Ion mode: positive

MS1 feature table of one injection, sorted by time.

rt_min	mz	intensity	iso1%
10.88	139.992	3.4e1	-
10.88	154.995	1.7e1	-
10.88	101.069	9.9e0	-
10.91	186.963	3.9e1	-
10.92	130.971	2.9e1	-
10.93	113.017	1.4e1	-
10.94	505.265	1.2e1	-
10.95	241.894	1.9e1	-
10.96	101.072	1.2e1	-
10.97	158.007	1.8e1	-
10.98	112.966	1.4e1	-
10.98	117.960	1.4e1	-
10.99	278.226	1.5e1	-
10.99	505.254	1.1e1	-
11.00	171.994	1.1e1	-
11.01	114.976	1.1e1	-
11.03	186.966	3.7e1	-
11.03	241.889	1.7e1	-
11.04	111.989	1.6e1	-
11.07	143.963	2.1e1	-
11.07	527.253	9.1e0	-
11.08	186.963	3.5e1	-
11.08	169.981	1.5e1	-
11.09	184.993	2.3e1	-
11.09	158.005	2.4e1	-
11.11	143.968	2.5e1	-
11.13	278.230	1.8e1	-
11.14	141.965	3.8e1	-
11.14	186.968	3.4e1	-
11.15	579.280	3.3e1	-
11.15	100.012	9.1e0	-
11.15	184.988	1.9e1	-
11.17	112.964	1.7e1	-
11.18	156.994	1.3e1	-
11.18	532.357	9.5e0	-
11.20	141.963	3.1e1	-
11.20	158.010	1.9e1	-
11.20	130.009	1.0e1	-
11.20	487.252	1.7e1	-
11.21	186.962	3.4e1	-
11.22	111.984	1.7e1	-
11.22	113.019	1.6e1	-
11.23	558.181	1.0e1	-
11.24	261.229	1.4e1	-
11.25	354.281	1.8e1	-
11.26	579.294	4.1e1	-
11.26	241.890	1.3e1	-
11.26	186.968	3.4e1	-
11.27	158.007	1.9e1	-
11.28	479.302	5.1e1	-
11.29	337.277	1.8e1	-
11.29	140.998	1.8e1	-
11.31	334.250	2.1e1	-
11.31	558.174	1.0e1	-
11.31	141.968	4.0e1	-
11.31	487.250	3.0e1	-
11.31	505.267	2.6e1	-
11.31	336.278	1.2e1	-
11.31	100.013	1.1e1	-
11.32	130.012	1.1e1	-
11.33	522.346	3.3e1	-
11.33	115.968	2.8e1	-
11.34	633.198	1.5e1	-
11.35	241.888	2.1e1	-
11.35	488.255	1.2e1	-
11.36	140.998	1.9e1	-
11.36	283.219	1.7e1	-
11.36	113.020	1.4e1	-
11.38	139.992	3.7e1	-
11.38	143.967	2.3e1	-
11.38	635.204	1.9e1	42
11.39	635.216	2.0e1	-
11.39	111.984	1.6e1	-
11.40	354.275	2.6e1	-
11.40	130.969	2.2e1	-
11.40	112.520	1.9e1	-
11.40	596.320	1.3e1	-
11.44	128.957	2.8e1	-
11.44	130.971	2.5e1	-
11.44	112.964	1.3e1	-
11.45	111.523	3.0e1	-
11.45	186.966	2.8e1	-
11.46	532.366	2.8e1	-
11.46	542.312	1.3e1	-
11.46	619.278	1.0e1	-
11.48	635.215	3.1e1	32
11.48	112.521	1.9e1	-
11.48	337.278	1.7e1	-
11.48	581.293	9.1e0	-
11.48	568.227	1.4e1	-
11.48	101.074	1.2e1	-
11.49	596.324	1.3e1	-
11.49	223.999	1.0e1	-
11.50	261.227	3.8e1	-
11.50	182.971	2.0e1	-
11.51	354.276	4.0e1	-
11.51	560.379	1.4e1	-
11.51	243.213	1.4e1	-
11.51	562.302	1.0e1	-
11.52	354.281	3.9e1	-
11.52	158.007	2.0e1	-
11.52	569.247	1.7e1	-
11.52	165.994	9.2e0	-
11.53	532.349	3.2e1	-
11.53	184.991	2.9e1	-
11.53	488.263	1.0e1	-
11.53	479.309	4.1e1	-
11.55	482.343	1.1e1	-
11.56	112.963	1.2e1	-
11.58	469.244	1.7e1	-
11.59	111.984	1.5e1	-
11.59	144.992	1.1e1	-
11.59	479.303	4.7e1	-
11.61	261.223	1.9e1	-
11.61	243.888	1.0e1	-
11.62	143.966	2.7e1	-
11.64	279.236	1.8e1	-
11.65	538.312	1.3e1	-
11.66	333.250	2.1e1	-
11.66	130.014	1.3e1	-
11.67	336.273	1.8e1	-
11.68	489.268	1.5e1	-
11.68	529.249	9.1e0	-
11.69	140.997	1.6e1	-
11.70	100.013	1.0e1	-
11.72	100.015	1.1e1	-
11.73	569.249	1.7e1	-
11.73	597.313	1.4e1	-
11.74	537.310	4.7e1	-
11.75	139.991	4.7e1	-
11.75	497.329	1.8e1	-
11.75	117.960	1.3e1	-
11.75	154.992	1.0e1	-
11.75	532.353	3.5e1	-
11.75	279.235	2.0e1	-
11.76	261.228	4.6e1	-
11.76	337.287	2.1e1	-
11.76	145.960	1.8e1	-
11.76	165.993	1.3e1	-
11.77	143.964	2.8e1	-
11.77	286.132	1.0e1	-
11.78	184.993	3.2e1	-
11.81	143.968	3.0e1	-
11.81	158.007	2.1e1	-
11.81	169.985	9.1e0	-
11.82	139.027	1.0e1	-
11.83	141.000	2.1e1	-
11.84	141.961	3.4e1	-
11.84	528.405	1.3e1	-
11.85	128.955	2.4e1	-
11.85	467.376	1.1e1	-
11.86	335.275	3.3e1	-
11.86	337.278	2.4e1	-
11.86	440.369	2.2e1	-
11.86	336.316	1.3e1	-
11.86	101.071	1.0e1	-
11.87	141.967	3.6e1	-
11.88	111.989	1.4e1	-
11.89	379.310	1.4e1	-
11.89	112.963	1.4e1	-
11.89	410.351	1.3e1	-
11.89	117.961	1.2e1	-
11.89	454.380	1.1e1	-
11.90	139.993	4.2e1	-
11.90	241.890	1.5e1	-
11.92	522.295	1.5e1	-
11.92	113.967	3.6e1	-
11.92	357.267	2.2e1	-
11.92	484.395	2.0e1	-
11.92	616.473	1.0e1	-
11.93	111.522	3.5e1	-
11.93	144.985	1.0e1	-
11.94	140.962	9.8e0	-
11.95	440.370	2.4e1	-
11.95	396.340	2.2e1	-
11.96	184.988	3.1e1	-
11.96	401.289	2.7e1	-
11.96	112.960	9.8e0	-
11.97	110.021	3.6e1	-
11.97	572.454	1.5e1	-
11.98	357.274	2.7e1	-
11.98	142.995	1.1e1	-
12.00	140.996	2.1e1	-
12.00	101.072	1.3e1	-
12.01	143.965	2.9e1	-
12.01	528.428	2.2e1	-
12.01	145.955	1.3e1	-
12.02	154.994	2.2e1	-
12.03	396.333	1.7e1	-
12.03	165.990	2.1e1	-
12.04	415.306	1.5e1	-
12.04	529.411	9.1e0	-
12.06	485.386	9.1e0	-
12.07	440.370	3.0e1	-
12.07	142.996	1.2e1	-
12.08	223.993	1.7e1	-
12.08	437.350	1.4e1	-
12.08	117.961	1.3e1	-
12.08	489.354	1.2e1	-
12.08	140.956	1.1e1	-
12.08	111.523	4.1e1	-
12.08	141.965	3.9e1	-
12.08	336.301	3.1e1	-
12.09	100.510	3.9e1	-
12.09	140.999	2.7e1	-
12.09	572.443	2.0e1	-
12.09	511.389	1.0e1	-
12.10	113.968	4.0e1	-
12.10	349.305	2.0e1	-
12.10	125.967	1.0e1	-
12.11	291.262	2.0e1	-
12.11	130.013	1.2e1	-
12.12	454.303	3.6e1	-
12.13	357.266	4.2e1	-
12.13	410.358	2.8e1	-
12.13	130.970	1.8e1	-
12.13	154.992	1.5e1	-
12.14	528.424	4.1e1	-
12.14	291.257	2.0e1	25
12.14	145.960	1.3e1	-
12.14	529.418	1.1e1	18
12.14	425.380	9.1e0	-
12.14	182.974	2.8e1	-
12.14	402.301	1.2e1	-
12.14	441.381	1.1e1	-
12.15	184.993	3.5e1	-
12.15	101.071	1.4e1	-
12.15	142.993	1.2e1	-
12.16	484.389	4.6e1	-
12.16	410.353	2.9e1	-
12.16	485.400	1.3e1	-
12.17	440.362	4.3e1	-
12.17	379.311	4.2e1	-
12.17	158.006	2.4e1	-
12.17	140.996	2.0e1	-
12.18	424.366	3.4e1	-
12.18	445.320	3.0e1	-
12.18	371.279	1.6e1	-
12.18	352.316	1.5e1	-
12.18	144.984	1.3e1	-
12.19	396.336	3.0e1	-
12.19	117.964	1.2e1	-
12.19	141.961	4.0e1	-
12.19	366.328	3.7e1	-
12.19	349.299	1.6e1	-
12.21	115.968	3.1e1	-
12.21	112.522	2.5e1	12
12.21	223.991	1.3e1	-
12.22	522.367	3.5e1	-
12.22	156.997	1.4e1	-
12.23	241.889	1.9e1	-
12.24	100.013	1.6e1	-
12.24	277.190	1.8e1	-
12.26	140.960	1.1e1	-
12.28	184.989	4.2e1	-
12.30	415.311	1.1e1	-
12.30	137.968	1.5e1	-
12.31	182.975	2.5e1	-
12.31	101.075	1.2e1	-
12.31	125.969	1.0e1	-
12.32	523.362	2.3e1	-
12.35	143.962	3.0e1	-
12.35	114.018	1.2e1	-
12.37	169.985	1.1e1	-
12.38	128.956	2.4e1	-
12.38	154.981	2.2e1	-
12.38	380.348	1.1e1	-
12.39	184.991	3.4e1	-
12.39	117.965	1.4e1	-
12.40	110.020	3.1e1	-
12.40	241.891	1.6e1	-
12.41	142.999	1.4e1	-
12.42	113.970	3.0e1	-
12.43	158.011	1.7e1	-
12.43	349.305	1.3e1	-
12.45	130.971	1.9e1	-
12.46	335.264	2.2e1	-
12.46	100.012	1.4e1	-
12.46	111.987	1.2e1	-
12.46	101.014	1.0e1	-
12.46	186.979	3.9e1	-
12.46	145.961	1.8e1	-
12.47	182.972	3.5e1	-
12.47	223.993	1.5e1	-
12.49	241.891	1.8e1	-
12.50	313.911	1.1e1	-
12.51	115.970	2.9e1	-
12.51	141.003	2.8e1	-
12.51	243.889	1.5e1	-
12.54	140.998	2.6e1	-
12.54	145.958	1.6e1	-
12.54	195.997	9.3e0	-
12.54	139.027	9.1e0	-
12.56	128.956	1.9e1	-
12.56	223.997	1.5e1	-
12.57	158.969	4.2e1	-
12.57	100.012	2.0e1	-
12.57	335.278	1.2e1	-
12.58	141.972	4.8e1	-
12.58	115.967	2.5e1	-
12.60	149.029	2.0e1	-
12.62	184.991	4.2e1	-
12.62	429.333	1.6e1	-
12.62	468.406	1.3e1	-
12.63	522.363	4.7e1	-
12.66	144.985	1.1e1	-
12.67	407.355	1.1e1	-
12.67	424.371	1.0e1	-
12.68	115.971	2.9e1	-
12.68	429.321	2.3e1	-
12.68	142.989	1.4e1	-
12.68	517.383	9.2e0	-
12.69	113.018	2.5e1	-
12.69	149.025	1.7e1	-
12.70	145.960	2.1e1	-
12.71	141.000	3.1e1	-
12.71	115.967	3.0e1	-
12.72	143.965	4.1e1	-
12.72	141.969	3.8e1	-
12.72	101.068	1.1e1	-
12.73	130.014	1.1e1	-
12.74	101.074	1.4e1	-
12.74	385.298	1.1e1	-
12.74	100.016	1.0e1	-
12.74	111.980	9.1e0	-
12.75	165.990	1.5e1	-
12.76	241.891	2.1e1	-
12.77	145.956	1.7e1	-
12.79	184.991	4.6e1	-
12.79	141.004	3.1e1	-
12.79	424.370	1.3e1	-
12.80	113.016	2.4e1	-
12.83	113.968	3.1e1	-
12.83	429.332	2.4e1	-
12.83	144.988	1.1e1	-
12.84	241.888	2.1e1	-
12.85	284.917	1.1e1	-
12.86	158.968	3.8e1	-
12.86	117.963	1.4e1	-
12.86	430.330	1.0e1	-
12.87	137.967	1.4e1	-
12.87	101.013	9.5e0	-
12.88	408.372	1.4e1	-
12.88	153.972	1.3e1	-
12.89	243.888	2.5e1	-
12.90	452.396	1.1e1	-
12.91	141.967	4.6e1	-
12.91	140.999	3.2e1	-
12.91	113.019	2.9e1	-
12.91	394.351	1.0e1	-
12.93	341.275	1.1e1	-
12.94	335.278	1.1e1	-
12.95	363.318	1.7e1	-
12.95	158.011	1.5e1	-
12.96	385.301	2.0e1	-
12.96	138.982	1.5e1	-
12.96	154.970	1.4e1	-
12.97	115.969	3.1e1	-
12.98	509.291	1.4e1	-
12.99	112.519	2.9e1	-
12.99	165.991	1.6e1	-
12.99	157.000	1.4e1	-
12.99	408.366	1.3e1	-
12.99	125.977	9.2e0	-
12.99	531.394	9.1e0	-
13.01	128.958	1.7e1	-
13.02	111.523	4.9e1	-
13.04	143.963	4.2e1	-
13.04	110.021	3.1e1	-
13.06	142.992	1.5e1	-
13.07	128.956	1.7e1	-
13.07	117.965	1.2e1	-
13.07	140.997	2.8e1	-
13.07	350.332	9.1e0	-
13.08	141.984	3.3e1	-
13.08	186.961	1.2e1	-
13.08	140.953	9.1e0	-
13.10	141.001	3.5e1	-
13.10	245.883	1.6e1	-
13.10	313.909	1.2e1	-
13.11	364.344	1.2e1	-
13.11	154.968	1.0e1	-
13.12	137.970	1.7e1	-
13.12	284.921	1.2e1	-
13.12	128.951	1.2e1	-
13.12	526.442	1.1e1	-
13.13	337.282	4.9e1	-
13.13	340.366	1.3e1	-
13.14	145.959	2.0e1	-
13.16	101.075	1.6e1	-
13.17	111.523	4.9e1	-
13.17	184.987	4.0e1	-
13.18	158.968	3.2e1	-
13.18	113.967	2.7e1	-
13.19	110.019	2.7e1	-
13.19	256.921	1.2e1	-
13.19	144.988	1.0e1	-
13.20	245.888	1.2e1	-
13.20	128.956	1.1e1	-
13.22	165.995	1.4e1	-
